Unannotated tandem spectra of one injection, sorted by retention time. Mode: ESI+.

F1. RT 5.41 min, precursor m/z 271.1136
Product m/z | intensity
108.9622 | 62
109.0959 | 62
112.0887 | 65
113.0523 | 109
131.9407 | 85
141.0087 | 88
155.0242 | 80
168.9745 | 62
189.0244 | 59
193.0855 | 67
195.1322 | 65
198.9880 | 72
203.0034 | 67
206.0159 | 75
213.0561 | 83
214.9506 | 96
219.1433 | 54
226.9478 | 150
231.0509 | 54
248.0060 | 62
255.1651 | 98
271.1137 | 1000

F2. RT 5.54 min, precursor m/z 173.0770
Product m/z | intensity
88.0142 | 55
90.9428 | 58
112.0066 | 82
120.0205 | 43
121.9894 | 85
131.9285 | 228
132.0030 | 201
133.0034 | 61
142.9523 | 125
149.9391 | 246
150.0162 | 79
154.0295 | 85
160.0546 | 55
161.1940 | 58
168.9758 | 73
173.0789 | 1000

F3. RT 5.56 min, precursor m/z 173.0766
Product m/z | intensity
85.0636 | 51
90.9024 | 35
96.0760 | 45
104.9829 | 45
115.9605 | 37
121.0060 | 53
122.0223 | 43
130.9885 | 47
131.9295 | 149
132.0044 | 73
132.0493 | 55
145.0607 | 41
149.9394 | 132
149.9825 | 59
150.9718 | 88
154.9669 | 53
155.0287 | 43
157.1173 | 41
159.0014 | 57
167.0095 | 53
169.9966 | 61
173.0768 | 1000

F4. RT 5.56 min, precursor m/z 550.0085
Product m/z | intensity
115.9568 | 300
133.9717 | 159
167.9324 | 150
229.1593 | 155
263.9163 | 217
281.1824 | 140
377.8329 | 145
410.0691 | 145
413.0269 | 164
420.9590 | 145
421.5028 | 232
424.9145 | 145
510.4832 | 145
518.2266 | 150
519.4985 | 193
525.9959 | 155
526.5016 | 324
526.9870 | 1000
527.4734 | 188
528.4933 | 213
528.9935 | 217
531.5048 | 145

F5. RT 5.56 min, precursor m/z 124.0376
Product m/z | intensity
79.0121 | 20
82.0134 | 17
90.9475 | 22
113.9557 | 26
124.0382 | 1000

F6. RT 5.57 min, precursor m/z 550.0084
Product m/z | intensity
115.9584 | 373
133.9701 | 292
135.0052 | 182
161.0033 | 177
283.9435 | 167
296.9594 | 158
378.1555 | 163
427.9917 | 196
440.6743 | 158
455.1200 | 167
511.9439 | 191
519.4992 | 249
526.0015 | 191
526.5119 | 636
526.9948 | 933
527.5012 | 302
527.9904 | 306
531.5013 | 1000
536.9810 | 172
538.4764 | 325
540.5147 | 230
541.0188 | 273

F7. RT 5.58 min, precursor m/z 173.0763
Product m/z | intensity
82.0519 | 90
111.9738 | 60
114.0581 | 74
127.9981 | 131
131.9302 | 333
132.0025 | 136
132.9529 | 55
133.9804 | 74
135.0232 | 106
136.0434 | 65
142.9499 | 52
148.9985 | 52
149.9388 | 270
150.0136 | 104
150.9656 | 74
153.9565 | 87
154.0851 | 134
155.0089 | 90
155.9705 | 128
160.0907 | 90
163.0454 | 63
173.0775 | 1000

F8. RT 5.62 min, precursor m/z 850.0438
Product m/z | intensity
204.9483 | 53
227.9226 | 57
247.9269 | 55
256.9607 | 57
396.8933 | 66
471.9816 | 53
543.9648 | 81
563.9651 | 97
600.9385 | 59
606.3383 | 53
655.9791 | 81
675.9841 | 53
678.2878 | 59
715.2111 | 61
761.4717 | 53
774.0238 | 57
807.8350 | 62
807.9971 | 1000
809.0052 | 212
810.0091 | 76
832.8853 | 64
850.0427 | 479

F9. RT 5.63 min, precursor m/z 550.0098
Product m/z | intensity
115.9571 | 160
199.9281 | 152
211.8431 | 121
219.9907 | 148
244.9247 | 121
321.8248 | 117
361.9367 | 105
367.0692 | 132
419.0126 | 117
440.0234 | 167
442.6535 | 132
506.9928 | 109
507.4843 | 163
514.0961 | 109
519.5015 | 319
526.9963 | 1000
531.4988 | 214
535.2902 | 109
537.0081 | 163
538.5118 | 167
539.5050 | 195
546.7929 | 109

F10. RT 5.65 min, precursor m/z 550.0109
Product m/z | intensity
115.9594 | 120
131.9746 | 128
168.9760 | 120
388.9844 | 144
402.1500 | 124
431.4582 | 140
443.4405 | 128
485.4751 | 172
486.4356 | 132
493.3778 | 132
515.9390 | 132
520.0016 | 312
526.5040 | 196
526.9018 | 192
526.9878 | 1000
527.4832 | 356
527.9919 | 180
531.4934 | 220
532.7543 | 120
534.2971 | 132
537.9880 | 124
540.5096 | 228

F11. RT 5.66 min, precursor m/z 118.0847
Product m/z | intensity
88.0008 | 59
94.9422 | 40
118.0844 | 1000

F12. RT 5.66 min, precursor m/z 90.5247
Product m/z | intensity
79.0207 | 149
87.0031 | 1000
88.0206 | 172
90.5244 | 94

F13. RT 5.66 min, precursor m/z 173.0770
Product m/z | intensity
90.9038 | 50
111.9818 | 74
119.0145 | 87
121.0018 | 79
130.0586 | 99
131.9272 | 104
132.0003 | 55
145.1007 | 87
149.0012 | 55
149.9375 | 57
149.9582 | 52
150.0109 | 55
150.0667 | 89
157.0240 | 57
159.9539 | 52
168.9644 | 32
173.0784 | 1000

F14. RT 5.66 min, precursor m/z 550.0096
Product m/z | intensity
114.9820 | 101
115.9567 | 179
133.9664 | 179
143.0805 | 104
149.0106 | 104
189.1499 | 123
287.2866 | 131
362.0321 | 112
416.3902 | 157
419.9993 | 116
443.2243 | 112
519.4948 | 187
526.5052 | 287
526.9893 | 1000
527.4596 | 134
527.5176 | 175
531.4995 | 373
532.0066 | 299
537.0015 | 123
538.5163 | 302
539.5085 | 153
540.5016 | 116

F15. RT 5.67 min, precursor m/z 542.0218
Product m/z | intensity
151.0075 | 105
176.8988 | 120
229.9179 | 182
304.0332 | 114
386.9797 | 213
395.4534 | 120
395.4876 | 438
404.9912 | 114
419.0208 | 105
442.4820 | 327
480.4971 | 154
490.0262 | 114
498.4910 | 1000
498.9992 | 253
499.5043 | 127
500.9836 | 120
507.5020 | 516
507.9982 | 154
508.5084 | 127
509.4433 | 123
510.0025 | 540
519.0032 | 546

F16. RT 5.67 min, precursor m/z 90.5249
Product m/z | intensity
77.9989 | 116
79.0171 | 264
87.0026 | 1000
87.9320 | 134
88.0228 | 312
89.0176 | 112

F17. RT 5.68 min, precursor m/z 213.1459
Product m/z | intensity
84.9588 | 71
131.9281 | 82
143.9969 | 94
146.9959 | 87
149.0454 | 58
149.9386 | 87
150.9780 | 53
152.0859 | 85
154.9277 | 71
159.9531 | 58
166.9957 | 71
170.9610 | 60
173.9561 | 69
174.1090 | 102
177.1275 | 58
181.0847 | 82
191.9660 | 109
193.0792 | 62
195.1198 | 62
195.8674 | 56
201.0606 | 94
213.1452 | 1000

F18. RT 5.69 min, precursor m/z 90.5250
Product m/z | intensity
78.0021 | 130
79.0165 | 361
87.0033 | 1000
88.0252 | 97
89.0008 | 71

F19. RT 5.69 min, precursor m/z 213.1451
Product m/z | intensity
84.9287 | 82
117.0722 | 71
131.9321 | 101
132.9539 | 38
145.0013 | 40
148.9744 | 46
149.9384 | 107
158.9326 | 63
165.0503 | 67
169.9294 | 52
170.9691 | 42
171.1081 | 59
172.9587 | 55
179.0839 | 38
185.0258 | 69
188.9641 | 46
189.9796 | 25
189.9965 | 44
192.0806 | 48
206.9751 | 57
209.9769 | 40
213.1462 | 1000

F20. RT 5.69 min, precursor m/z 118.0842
Product m/z | intensity
98.9852 | 42
118.0846 | 1000

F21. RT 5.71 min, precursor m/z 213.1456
Product m/z | intensity
90.9028 | 55
105.0323 | 64
125.9821 | 113
130.9355 | 40
130.9603 | 58
132.9543 | 58
141.0608 | 138
143.9994 | 128
149.9393 | 70
149.9697 | 67
166.0994 | 80
170.9109 | 49
171.9872 | 58
172.9757 | 49
181.0939 | 52
184.9642 | 95
186.9248 | 76
189.9761 | 61
192.0832 | 92
193.1413 | 58
209.9771 | 101
213.1427 | 1000

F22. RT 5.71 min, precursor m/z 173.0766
Product m/z | intensity
84.9595 | 90
86.0964 | 83
97.9910 | 45
99.0028 | 40
99.0781 | 53
112.0009 | 38
113.9623 | 120
124.1329 | 98
127.9574 | 63
129.0200 | 60
131.9289 | 138
132.0016 | 140
132.8890 | 48
142.9521 | 63
146.0998 | 40
149.9417 | 105
149.9602 | 113
150.0135 | 40
150.9657 | 43
155.0910 | 75
155.9685 | 53
173.0749 | 1000

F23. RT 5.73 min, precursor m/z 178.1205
Product m/z | intensity
110.9742 | 79
112.9904 | 73
119.0447 | 61
120.0674 | 158
131.0843 | 48
135.9624 | 79
149.0121 | 45
154.9284 | 97
178.1216 | 1000

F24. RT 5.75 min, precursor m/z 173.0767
Product m/z | intensity
97.9910 | 75
113.0336 | 33
129.9701 | 82
131.9241 | 135
132.0034 | 129
132.9571 | 68
133.0321 | 56
148.9902 | 58
149.9370 | 49
149.9604 | 68
149.9904 | 37
150.0086 | 42
155.9746 | 61
159.0380 | 58
164.1691 | 35
167.9500 | 103
170.0684 | 58
173.0762 | 1000

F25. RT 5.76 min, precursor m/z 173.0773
Product m/z | intensity
109.9827 | 53
117.9786 | 38
130.0020 | 60
131.9284 | 242
132.9582 | 41
133.0632 | 62
142.0764 | 46
149.0018 | 50
149.9390 | 141
149.9555 | 72
150.0059 | 60
154.0443 | 91
170.0010 | 91
171.0394 | 67
173.0767 | 1000

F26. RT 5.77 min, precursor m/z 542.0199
Product m/z | intensity
224.7718 | 62
278.0165 | 57
289.1414 | 60
390.1895 | 68
395.4793 | 77
433.4727 | 95
442.4897 | 91
450.9346 | 62
451.4960 | 118
479.2810 | 60
482.0830 | 58
489.4881 | 155
498.4927 | 898
498.7511 | 72
498.9921 | 220
499.4838 | 91
500.9960 | 66
507.4992 | 1000
509.4950 | 55
510.0011 | 332
510.5057 | 82
519.0055 | 322

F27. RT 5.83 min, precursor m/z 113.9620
Product m/z | intensity
90.9511 | 84
100.9409 | 81
111.0173 | 81
112.0360 | 100
113.9626 | 1000

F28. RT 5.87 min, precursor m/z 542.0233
Product m/z | intensity
205.9136 | 83
247.9238 | 78
310.9704 | 86
342.9195 | 102
368.4552 | 135
373.0019 | 86
395.4837 | 159
442.4874 | 188
455.0266 | 102
487.4420 | 97
489.4887 | 100
498.4889 | 1000
498.9258 | 83
498.9929 | 190
499.4964 | 112
507.4978 | 558
508.0309 | 135
510.0022 | 629
510.1705 | 97
510.4997 | 197
519.0105 | 159
540.2112 | 81

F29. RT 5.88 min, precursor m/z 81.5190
Product m/z | intensity
76.5165 | 104
79.0173 | 1000

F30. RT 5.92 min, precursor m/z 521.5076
Product m/z | intensity
165.0243 | 89
178.9819 | 94
223.9650 | 102
229.9144 | 86
256.9877 | 100
312.9235 | 91
319.9278 | 80
321.9225 | 83
356.1090 | 125
407.0186 | 83
410.9724 | 119
414.5015 | 89
424.4474 | 83
461.0099 | 122
498.4418 | 100
498.4912 | 1000
498.9945 | 421
499.1590 | 114
507.4909 | 831
507.9831 | 89
509.2501 | 89
510.0004 | 158

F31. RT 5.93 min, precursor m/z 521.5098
Product m/z | intensity
97.0637 | 79
204.9919 | 77
248.9149 | 84
266.1597 | 77
275.9540 | 84
298.7490 | 84
300.1034 | 98
378.0395 | 79
413.1848 | 74
420.5010 | 116
423.9176 | 79
463.9424 | 87
480.5055 | 103
498.1334 | 74
498.4952 | 1000
498.9934 | 195
499.0988 | 100
500.0040 | 79
500.4757 | 95
507.4954 | 538
507.9980 | 150
509.9989 | 301

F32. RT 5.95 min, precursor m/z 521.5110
Product m/z | intensity
150.9665 | 96
165.0171 | 113
191.9181 | 170
236.0074 | 90
238.8034 | 102
251.0692 | 104
281.8594 | 96
292.8669 | 90
321.9244 | 104
330.9298 | 102
395.4825 | 230
425.6807 | 185
436.9839 | 93
447.0006 | 107
448.5155 | 122
457.5096 | 93
459.1357 | 107
459.4891 | 102
478.9981 | 102
498.4925 | 1000
507.4978 | 257
507.9984 | 143

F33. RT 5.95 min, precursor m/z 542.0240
Product m/z | intensity
184.0654 | 93
188.9829 | 107
247.9335 | 100
316.0629 | 93
365.1735 | 90
386.9872 | 175
395.4824 | 350
433.5054 | 107
442.9873 | 157
451.4848 | 107
453.9376 | 100
454.9367 | 97
489.4902 | 102
498.4112 | 162
498.4922 | 1000
498.9943 | 195
499.9919 | 90
500.9819 | 112
507.4980 | 705
508.4822 | 142
509.9998 | 565
518.9924 | 215

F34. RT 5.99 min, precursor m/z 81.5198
Product m/z | intensity
76.5161 | 201
78.0369 | 103
79.0166 | 1000

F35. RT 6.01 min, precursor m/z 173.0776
Product m/z | intensity
113.9646 | 55
128.9809 | 52
129.0728 | 103
130.9574 | 77
130.9909 | 35
131.9187 | 129
140.0186 | 148
142.9484 | 84
143.9707 | 61
148.9390 | 71
148.9989 | 119
149.9373 | 123
149.9578 | 65
156.9819 | 48
170.9810 | 68
173.0767 | 1000

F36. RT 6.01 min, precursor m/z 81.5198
Product m/z | intensity
76.5154 | 88
79.0163 | 1000
79.5176 | 66
80.0132 | 81

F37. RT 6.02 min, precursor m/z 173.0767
Product m/z | intensity
77.0026 | 33
85.0246 | 63
85.0640 | 65
90.9059 | 71
99.9847 | 61
108.9131 | 37
122.0155 | 51
128.0430 | 45
131.9068 | 49
131.9292 | 124
132.0019 | 146
148.9947 | 49
149.9031 | 28
149.9406 | 35
150.0143 | 71
150.9354 | 61
151.9786 | 57
153.9576 | 26
155.0656 | 41
165.9367 | 47
173.0772 | 1000

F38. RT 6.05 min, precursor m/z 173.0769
Product m/z | intensity
96.0889 | 72
117.0679 | 76
121.0041 | 76
131.9306 | 92
147.0193 | 44
149.0145 | 72
149.9417 | 199
149.9640 | 147
150.0112 | 163
150.0397 | 231
153.0225 | 108
155.1423 | 104
167.0600 | 120
173.0766 | 1000

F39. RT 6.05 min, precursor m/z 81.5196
Product m/z | intensity
79.0177 | 1000

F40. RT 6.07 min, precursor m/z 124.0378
Product m/z | intensity
83.0602 | 25
100.0224 | 16
105.9320 | 9
109.9418 | 12
113.9632 | 52
117.9573 | 22
124.0378 | 1000

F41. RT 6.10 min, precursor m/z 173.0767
Product m/z | intensity
109.1023 | 98
121.0095 | 127
128.0443 | 200
130.9871 | 73
131.9288 | 461
132.0097 | 122
142.0394 | 69
149.0291 | 110
150.0132 | 457
154.9398 | 139
161.0218 | 102
164.9917 | 122
165.1104 | 114
173.0764 | 1000

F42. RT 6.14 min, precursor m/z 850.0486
Product m/z | intensity
248.9164 | 50
320.9122 | 47
467.8366 | 43
491.5158 | 43
541.9681 | 45
583.9707 | 52
624.6673 | 50
675.9801 | 138
807.9178 | 162
807.9999 | 1000
808.1907 | 47
809.0122 | 150
847.2849 | 43
850.0463 | 372

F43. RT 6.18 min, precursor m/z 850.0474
Product m/z | intensity
245.0739 | 42
245.9331 | 47
319.9301 | 76
341.1383 | 43
543.9742 | 58
563.9572 | 94
566.4459 | 52
617.1359 | 46
675.9705 | 61
676.9730 | 58
728.6105 | 62
808.0003 | 1000
809.0003 | 120
809.1931 | 42
810.0052 | 76
850.0530 | 217

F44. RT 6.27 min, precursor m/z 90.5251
Product m/z | intensity
79.0162 | 116
87.0025 | 1000
88.0208 | 140
89.0013 | 75

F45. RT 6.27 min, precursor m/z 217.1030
Product m/z | intensity
111.9805 | 94
118.9806 | 70
131.9726 | 80
132.9580 | 122
133.9274 | 216
135.9209 | 98
148.0331 | 80
151.0400 | 73
151.9322 | 70
163.1487 | 91
168.9747 | 112
174.9576 | 112
175.9052 | 84
177.0055 | 91
192.9953 | 105
194.9918 | 181
195.0132 | 91
199.0324 | 136
206.0307 | 84
210.0014 | 146
212.9806 | 112
217.1040 | 1000

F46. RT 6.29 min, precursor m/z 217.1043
Product m/z | intensity
80.9454 | 55
132.0470 | 50
134.9942 | 43
139.9998 | 102
150.9649 | 64
151.9429 | 73
152.9715 | 166
158.0121 | 57
158.1491 | 68
161.0482 | 68
176.9755 | 48
177.0188 | 68
179.0647 | 80
186.0761 | 64
187.0722 | 41
193.0229 | 41
194.0020 | 105
195.0143 | 64
203.0327 | 82
208.0459 | 61
209.9781 | 64
217.1029 | 1000

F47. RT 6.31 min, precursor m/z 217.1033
Product m/z | intensity
80.9467 | 63
98.9758 | 149
131.0018 | 102
133.9256 | 73
134.9619 | 73
155.0669 | 92
158.9989 | 63
163.0612 | 86
166.9886 | 69
170.0930 | 109
176.0207 | 40
177.9514 | 66
189.0729 | 53
192.9898 | 79
193.9627 | 73
194.9980 | 106
206.1015 | 46
217.1045 | 1000

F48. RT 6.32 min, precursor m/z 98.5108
Product m/z | intensity
77.9906 | 144
87.0030 | 1000
88.0203 | 165
96.0071 | 278

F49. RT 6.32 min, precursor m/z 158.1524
Product m/z | intensity
98.9715 | 155
102.0892 | 113
115.9538 | 90
116.9873 | 108
117.9584 | 40
128.0575 | 32
136.9535 | 49
140.9874 | 41
146.0830 | 68
152.0335 | 31
152.9691 | 67
153.0140 | 36
155.2031 | 34
158.1527 | 1000

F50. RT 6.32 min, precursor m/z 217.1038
Product m/z | intensity
115.0548 | 54
130.8892 | 65
132.9626 | 67
133.9253 | 85
133.9653 | 116
134.9828 | 65
141.0253 | 70
150.9659 | 72
152.9708 | 103
158.1536 | 59
170.9800 | 59
175.9471 | 70
176.9506 | 72
185.1065 | 44
206.9331 | 78
217.1035 | 1000

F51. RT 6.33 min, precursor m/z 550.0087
Product m/z | intensity
95.0083 | 197
98.9704 | 142
115.9602 | 112
132.9862 | 129
177.0181 | 142
184.0728 | 120
192.8797 | 193
240.9371 | 142
347.9632 | 120
357.9611 | 142
398.9541 | 159
432.4305 | 129
433.0873 | 167
506.9754 | 129
522.9664 | 116
526.4989 | 318
526.9930 | 1000
527.9968 | 167
528.8262 | 155
528.9999 | 262
531.5089 | 142
540.5128 | 155

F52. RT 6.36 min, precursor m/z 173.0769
Product m/z | intensity
100.9921 | 78
108.9139 | 81
130.0579 | 67
131.9265 | 402
132.9460 | 65
142.0795 | 46
143.0401 | 57
148.0085 | 70
148.9933 | 51
149.9400 | 81
150.0096 | 65
154.0712 | 108
155.9726 | 94
163.0106 | 81
167.9431 | 32
167.9622 | 57
173.0754 | 1000

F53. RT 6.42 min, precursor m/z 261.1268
Product m/z | intensity
87.0433 | 424
95.0480 | 491
98.9774 | 356
136.9273 | 356
140.0033 | 407
150.0196 | 780
157.9986 | 305
159.0007 | 1000
170.9490 | 356
173.1263 | 254
178.0204 | 491
178.9999 | 475
181.0882 | 441
192.0175 | 407
195.0125 | 441
195.1353 | 356
196.9823 | 559
201.1253 | 288
201.9995 | 305
237.0649 | 407
256.9663 | 576
259.1838 | 407

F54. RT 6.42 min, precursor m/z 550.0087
Product m/z | intensity
140.0074 | 128
140.9995 | 174
197.0169 | 132
227.9272 | 183
238.0905 | 132
306.8672 | 128
390.8964 | 153
403.4571 | 136
424.9737 | 183
444.3304 | 179
451.9419 | 196
460.9670 | 140
485.4798 | 132
501.4826 | 149
526.9301 | 128
526.9887 | 1000
527.5036 | 140
527.9905 | 196
528.4954 | 149
529.1194 | 179
531.5063 | 166
537.0058 | 204

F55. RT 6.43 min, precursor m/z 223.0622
Product m/z | intensity
85.0991 | 63
119.9568 | 57
123.1217 | 53
133.0870 | 71
139.9270 | 59
140.9591 | 57
140.9924 | 51
152.9410 | 44
164.9848 | 46
165.0510 | 42
180.9723 | 44
181.9833 | 101
182.9505 | 59
183.9365 | 53
191.0060 | 109
192.0043 | 53
207.0040 | 49
207.0311 | 261
208.0341 | 119
209.0109 | 166
210.0120 | 71
223.0619 | 1000

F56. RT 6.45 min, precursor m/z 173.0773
Product m/z | intensity
89.9057 | 31
126.9638 | 34
131.0949 | 31
131.9247 | 154
132.0037 | 68
132.9582 | 39
139.0141 | 41
149.0008 | 58
149.9413 | 178
150.0148 | 31
150.9633 | 27
153.9910 | 58
154.9604 | 43
155.9718 | 29
167.9752 | 27
173.0768 | 1000

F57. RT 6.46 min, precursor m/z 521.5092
Product m/z | intensity
194.1087 | 125
196.9139 | 117
200.9390 | 146
229.9258 | 171
254.9211 | 133
336.9789 | 125
369.9021 | 125
391.4279 | 137
399.8123 | 129
420.5114 | 117
436.0966 | 137
439.9999 | 121
445.9215 | 129
487.9583 | 129
489.4868 | 213
498.4948 | 1000
499.0049 | 383
500.9879 | 129
507.4971 | 688
507.9966 | 129
510.5178 | 125
518.5038 | 133

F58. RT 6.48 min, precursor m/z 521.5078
Product m/z | intensity
150.9656 | 120
213.8598 | 132
237.0236 | 120
294.9073 | 124
295.1999 | 120
297.9305 | 150
335.0338 | 158
374.0287 | 128
390.9450 | 132
401.8944 | 124
409.0785 | 141
433.4782 | 128
447.9238 | 218
461.1080 | 158
466.9283 | 128
471.9156 | 128
498.4884 | 1000
498.9741 | 128
499.3107 | 171
507.4993 | 872
508.0045 | 137
509.9979 | 269

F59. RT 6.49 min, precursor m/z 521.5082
Product m/z | intensity
310.7928 | 80
312.9705 | 86
337.0194 | 80
367.7174 | 75
382.4214 | 75
386.9654 | 89
395.4735 | 83
438.8212 | 78
441.5361 | 86
442.7702 | 78
458.0739 | 86
460.8760 | 109
476.0019 | 78
483.5322 | 92
498.4912 | 1000
499.0022 | 89
499.4836 | 78
500.4928 | 178
507.5031 | 460
508.0036 | 80
508.5032 | 75
518.0114 | 83

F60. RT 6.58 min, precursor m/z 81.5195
Product m/z | intensity
76.5143 | 330
79.0177 | 1000

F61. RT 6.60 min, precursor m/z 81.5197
Product m/z | intensity
76.5137 | 86
79.0174 | 1000

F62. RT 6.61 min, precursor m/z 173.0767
Product m/z | intensity
89.9030 | 96
90.9046 | 84
130.9524 | 51
130.9929 | 81
131.0271 | 111
131.9291 | 401
131.9996 | 69
142.9518 | 90
142.9991 | 78
149.9356 | 72
149.9601 | 90
150.0142 | 69
150.9694 | 72
159.0085 | 51
159.9640 | 93
161.0775 | 51
163.1106 | 96
164.0710 | 39
173.0779 | 1000

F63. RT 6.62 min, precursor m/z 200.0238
Product m/z | intensity
98.9745 | 1000
104.9539 | 116
116.9831 | 237
117.0709 | 116
130.9678 | 95
136.9534 | 129
139.9933 | 177
143.0781 | 121
154.9454 | 155
158.9957 | 181
159.0129 | 284
159.1142 | 95
159.9182 | 121
167.0774 | 91
170.9774 | 86
171.0312 | 99
175.9879 | 138
176.0136 | 198
176.9803 | 276
177.9346 | 95
178.1124 | 164
195.0152 | 151

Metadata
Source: Mus musculus
Instrument: maXis
Health: autism spectrum disorder model
Title: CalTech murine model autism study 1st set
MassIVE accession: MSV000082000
